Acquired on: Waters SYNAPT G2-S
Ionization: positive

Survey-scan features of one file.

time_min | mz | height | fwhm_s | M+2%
8.68 | 167.082 | 2.1e2 | 32 | -
8.76 | 507.296 | 1.3e3 | 17 | -
8.76 | 478.280 | 1.2e3 | 15 | -
8.76 | 277.214 | 1.2e3 | 20 | -
8.76 | 669.383 | 8.9e2 | 15 | -
8.76 | 351.154 | 7.7e2 | 25 | -
8.76 | 346.789 | 4.9e2 | 81 | -
8.76 | 119.090 | 3.9e2 | 32 | -
8.82 | 529.316 | 1.9e3 | 17 | -
8.82 | 349.235 | 6.1e2 | 20 | -
8.82 | 284.815 | 2.9e2 | 69 | -
8.82 | 378.899 | 2.8e2 | 20 | -
8.82 | 171.063 | 2.6e2 | 37 | -
8.82 | 133.086 | 2.5e2 | 28 | -
8.90 | 349.180 | 3.1e2 | 84 | -
8.90 | 221.116 | 2.7e2 | 136 | -
8.96 | 550.431 | 1.5e3 | 20 | -
8.96 | 345.239 | 1.1e3 | 15 | -
8.96 | 321.241 | 6.6e2 | 72 | -
8.96 | 343.222 | 6.6e2 | 56 | -
8.96 | 339.157 | 3.2e2 | 52 | -
9.04 | 291.229 | 1.3e3 | 37 | -
9.04 | 551.355 | 1.3e3 | 17 | -
9.04 | 220.112 | 6.0e2 | 80 | -
9.04 | 350.268 | 4.7e2 | 24 | -
9.04 | 826.703 | 3.1e2 | 33 | -
9.04 | 310.835 | 2.5e2 | 56 | -
9.10 | 363.251 | 2.3e3 | 17 | -
9.10 | 399.215 | 6.8e2 | 25 | -
9.10 | 185.890 | 5.3e2 | 73 | -
9.10 | 619.441 | 4.9e2 | 17 | -
9.10 | 207.111 | 4.5e2 | 96 | -
9.10 | 556.858 | 3.5e2 | 60 | -
9.10 | 524.825 | 3.4e2 | 73 | -
9.10 | 262.113 | 3.1e2 | 40 | -
9.10 | 322.867 | 3.0e2 | 36 | -
9.16 | 315.229 | 2.0e3 | 15 | -
9.16 | 376.318 | 1.4e3 | 23 | -
9.16 | 577.519 | 7.8e2 | 37 | -
9.16 | 224.030 | 5.9e2 | 20 | -
9.16 | 592.814 | 4.3e2 | 96 | -
9.16 | 702.861 | 4.3e2 | 84 | -
9.16 | 304.300 | 3.4e2 | 124 | -
9.16 | 566.886 | 3.3e2 | 28 | -
9.16 | 167.082 | 3.1e2 | 87 | -
9.16 | 160.097 | 2.5e2 | 87 | -
9.23 | 305.246 | 1.2e3 | 23 | -
9.23 | 320.864 | 1.1e3 | 68 | -
9.23 | 561.398 | 1.1e3 | 16 | -
9.23 | 531.385 | 6.9e2 | 32 | -
9.23 | 242.848 | 6.1e2 | 76 | -
9.23 | 378.903 | 4.7e2 | 16 | -
9.23 | 622.470 | 4.1e2 | 28 | -
9.29 | 362.304 | 2.4e3 | 12 | -
9.29 | 151.098 | 7.3e2 | 20 | -
9.29 | 589.425 | 5.2e2 | 20 | -
9.29 | 498.901 | 5.1e2 | 111 | -
9.29 | 226.159 | 4.8e2 | 69 | -
9.29 | 285.206 | 4.3e2 | 53 | -
9.29 | 388.850 | 4.2e2 | 81 | -
9.29 | 195.123 | 3.7e2 | 48 | -
9.29 | 368.870 | 3.1e2 | 45 | -
9.29 | 603.534 | 3.0e2 | 60 | -
9.29 | 284.331 | 2.4e2 | 36 | -
9.29 | 371.162 | 1.8e2 | 32 | -
9.37 | 171.150 | 1.8e3 | 295 | -
9.37 | 335.219 | 4.7e2 | 56 | -
9.37 | 456.838 | 4.1e2 | 69 | -
9.37 | 307.224 | 4.1e2 | 43 | -
9.37 | 270.978 | 3.5e2 | 95 | -
9.37 | 623.476 | 3.0e2 | 23 | -
9.37 | 241.177 | 2.5e2 | 28 | -
9.37 | 244.845 | 2.1e2 | 36 | -
9.43 | 166.084 | 1.1e3 | 92 | -
9.43 | 457.350 | 7.5e2 | 12 | -
9.43 | 840.710 | 7.3e2 | 40 | -
9.43 | 420.885 | 6.6e2 | 60 | -
9.43 | 566.890 | 5.5e2 | 44 | -
9.43 | 319.261 | 5.3e2 | 16 | -
9.43 | 294.939 | 5.1e2 | 59 | -
9.43 | 136.049 | 4.7e2 | 56 | -
9.43 | 128.954 | 4.5e2 | 107 | -
9.43 | 250.179 | 4.3e2 | 41 | -
9.43 | 383.184 | 3.7e2 | 48 | -
9.43 | 190.098 | 3.5e2 | 131 | -
9.43 | 103.076 | 3.5e2 | 56 | -
9.43 | 227.126 | 3.4e2 | 84 | -
9.43 | 369.262 | 3.3e2 | 25 | -
9.43 | 354.895 | 3.2e2 | 56 | -
9.43 | 232.897 | 3.0e2 | 43 | -
9.43 | 279.157 | 2.8e2 | 53 | -
9.43 | 137.071 | 2.7e2 | 146 | -
9.43 | 228.267 | 2.6e2 | 28 | -
9.43 | 338.341 | 2.5e2 | 64 | -
9.43 | 582.862 | 2.2e2 | 33 | -
9.43 | 249.111 | 2.1e2 | 67 | -
9.43 | 514.873 | 2.0e2 | 40 | -
9.51 | 256.264 | 2.0e3 | 16 | -
9.51 | 362.926 | 1.8e3 | 91 | -
9.51 | 430.914 | 1.5e3 | 73 | -
9.51 | 201.074 | 1.2e3 | 262 | -
9.51 | 252.877 | 1.1e3 | 64 | -
9.51 | 236.168 | 1.1e3 | 231 | -
9.51 | 114.067 | 9.9e2 | 128 | -
9.51 | 339.250 | 8.4e2 | 15 | -
9.51 | 352.898 | 7.6e2 | 61 | -
9.51 | 200.863 | 6.5e2 | 64 | -
9.51 | 327.228 | 6.0e2 | 12 | -
9.51 | 634.876 | 5.6e2 | 61 | -
9.51 | 407.277 | 5.4e2 | 40 | -
9.51 | 132.078 | 5.1e2 | 41 | -
9.51 | 138.056 | 5.0e2 | 44 | -
9.51 | 104.071 | 4.1e2 | 93 | -
9.51 | 299.110 | 4.0e2 | 33 | -
9.51 | 313.161 | 3.5e2 | 139 | -
9.51 | 274.173 | 3.5e2 | 68 | -
9.51 | 317.138 | 3.1e2 | 28 | -
9.51 | 310.912 | 2.7e2 | 28 | -
9.51 | 161.019 | 2.5e2 | 91 | -
9.51 | 214.253 | 2.3e2 | 48 | -
9.51 | 415.281 | 2.1e2 | 15 | -
9.51 | 405.264 | 2.0e2 | 40 | -
9.57 | 443.335 | 1.9e3 | 33 | -
9.57 | 261.131 | 1.1e3 | 278 | -
9.57 | 242.926 | 7.9e2 | 162 | -
9.57 | 350.254 | 6.7e2 | 80 | -
9.57 | 575.412 | 4.9e2 | 48 | -
9.57 | 268.851 | 4.3e2 | 43 | -
9.57 | 664.518 | 4.2e2 | 36 | -
9.57 | 291.157 | 3.6e2 | 156 | -
9.57 | 178.124 | 2.7e2 | 51 | -
9.57 | 349.235 | 2.1e2 | 28 | -
9.57 | 156.081 | 2.1e2 | 51 | -
9.62 | 270.280 | 1.8e3 | 20 | -
9.62 | 376.317 | 9.6e2 | 20 | -
9.62 | 307.188 | 5.8e2 | 41 | -
9.62 | 255.121 | 5.5e2 | 147 | -
9.62 | 305.156 | 4.6e2 | 108 | -
9.62 | 446.887 | 4.5e2 | 64 | -
9.62 | 152.082 | 3.5e2 | 126 | -
9.62 | 153.113 | 3.3e2 | 39 | -
9.62 | 178.134 | 3.1e2 | 108 | -
9.62 | 299.184 | 2.9e2 | 44 | -
9.62 | 200.238 | 2.8e2 | 44 | -
9.62 | 307.152 | 2.6e2 | 56 | -
9.62 | 831.674 | 2.6e2 | 59 | -
9.62 | 619.441 | 2.4e2 | 23 | -
9.62 | 333.151 | 2.0e2 | 25 | -
9.62 | 166.110 | 1.8e2 | 44 | -
9.70 | 282.222 | 1.3e3 | 48 | -
9.70 | 145.106 | 4.7e2 | 53 | -
9.70 | 266.175 | 3.6e2 | 24 | -
9.70 | 841.707 | 3.4e2 | 67 | -
9.70 | 134.070 | 3.3e2 | 69 | -
9.70 | 155.155 | 2.9e2 | 116 | -
9.70 | 221.077 | 2.7e2 | 103 | -
9.70 | 702.641 | 2.1e2 | 36 | -
9.76 | 257.136 | 1.3e3 | 250 | -
9.76 | 245.100 | 1.0e3 | 119 | -
9.76 | 175.084 | 2.7e2 | 95 | -
9.76 | 326.379 | 2.1e2 | 24 | -
9.76 | 661.463 | 1.7e2 | 28 | -
9.84 | 174.082 | 8.4e2 | 242 | -
9.84 | 277.178 | 3.7e2 | 118 | -
9.84 | 191.130 | 3.2e2 | 36 | -
9.84 | 257.099 | 2.7e2 | 91 | -
9.84 | 152.108 | 1.8e2 | 43 | -
9.89 | 301.075 | 1.5e3 | 180 | -
9.89 | 501.376 | 1.1e3 | 21 | -
9.89 | 273.132 | 3.5e2 | 88 | -
9.89 | 218.919 | 2.8e2 | 97 | -
9.97 | 249.145 | 4.8e2 | 44 | -
9.97 | 153.103 | 2.9e2 | 179 | -
9.97 | 214.113 | 2.5e2 | 28 | -
9.97 | 231.147 | 2.4e2 | 56 | -
9.97 | 321.204 | 2.2e2 | 44 | -
9.97 | 810.758 | 1.7e2 | 36 | -
9.97 | 267.120 | 1.6e2 | 16 | -
10.03 | 213.146 | 8.1e2 | 131 | -
10.03 | 249.183 | 6.4e2 | 20 | -
10.03 | 800.682 | 5.1e2 | 47 | -
10.03 | 235.130 | 4.2e2 | 36 | -
10.03 | 290.074 | 3.1e2 | 72 | -
10.03 | 349.185 | 3.0e2 | 55 | -
10.03 | 174.104 | 1.7e2 | 56 | -
10.09 | 329.192 | 4.2e2 | 79 | -
10.09 | 241.177 | 3.5e2 | 32 | -
10.09 | 251.125 | 3.3e2 | 52 | -
10.09 | 815.654 | 3.3e2 | 135 | -
10.09 | 122.071 | 2.7e2 | 111 | -
10.09 | 225.109 | 2.1e2 | 41 | -
10.16 | 788.680 | 1.8e3 | 31 | -
10.16 | 840.712 | 1.4e3 | 39 | -
10.16 | 773.665 | 8.4e2 | 80 | -
10.16 | 808.737 | 8.2e2 | 20 | -
10.16 | 185.115 | 8.0e2 | 39 | -
10.16 | 549.413 | 7.2e2 | 20 | -
10.16 | 363.250 | 6.7e2 | 24 | -
10.16 | 239.089 | 6.6e2 | 28 | -
10.16 | 230.248 | 6.6e2 | 164 | -
